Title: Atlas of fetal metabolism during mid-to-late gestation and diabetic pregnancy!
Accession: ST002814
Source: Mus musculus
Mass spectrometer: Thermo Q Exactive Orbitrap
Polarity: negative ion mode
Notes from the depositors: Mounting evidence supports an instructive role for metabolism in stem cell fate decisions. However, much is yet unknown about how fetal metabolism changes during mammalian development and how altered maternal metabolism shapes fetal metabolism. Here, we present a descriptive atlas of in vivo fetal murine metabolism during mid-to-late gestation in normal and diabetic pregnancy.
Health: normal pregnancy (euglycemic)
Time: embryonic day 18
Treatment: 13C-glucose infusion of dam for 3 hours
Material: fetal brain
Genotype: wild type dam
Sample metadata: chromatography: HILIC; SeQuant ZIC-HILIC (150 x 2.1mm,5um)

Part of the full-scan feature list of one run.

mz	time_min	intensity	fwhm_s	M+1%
194.0574	10.80	1.1e4	17	-
96.9784	10.80	1.0e4	55	-
653.1014	10.80	8.9e3	21	-
262.0555	10.85	1.0e5	21	-
190.9909	10.85	5.4e4	24	-
191.0494	10.85	4.5e4	31	-
190.9484	10.85	3.8e4	27	-
191.0006	10.85	2.5e4	21	-
193.0564	10.85	1.8e4	27	-
296.1712	10.85	9.1e3	24	-
182.9296	10.91	3.1e4	34	-
244.0448	10.91	2.4e4	24	-
190.9821	10.91	2.2e4	31	-
191.0869	10.91	2.2e4	24	-
436.9635	10.91	1.5e4	20	-
154.9638	10.91	1.1e4	21	-
237.0979	10.91	9.7e3	17	-
175.0231	10.97	1.3e5	24	8
205.0336	10.97	1.1e5	20	-
339.9902	10.97	8.5e4	38	-
345.0070	10.97	8.4e4	31	-
341.9969	10.97	6.7e4	34	25
340.9934	10.97	5.3e4	34	-
404.1289	10.97	4.2e4	17	-
260.4737	10.97	3.0e4	27	-
171.9989	10.97	1.3e4	45	-
366.9886	10.97	1.2e4	24	-
134.9237	10.97	1.1e4	101	-
136.0226	10.97	1.0e4	24	-
106.9420	10.97	9.9e3	117	-
251.4683	11.02	1.6e5	27	19
249.1436	11.02	8.3e4	21	-
503.9421	11.02	7.8e4	27	-
128.0699	11.02	4.4e4	27	-
525.0163	11.02	4.0e4	17	-
264.9739	11.02	3.4e4	27	-
187.1435	11.02	2.6e4	21	-
525.9231	11.02	1.9e4	24	-
503.9576	11.02	1.8e4	27	-
220.8982	11.02	1.4e4	107	-
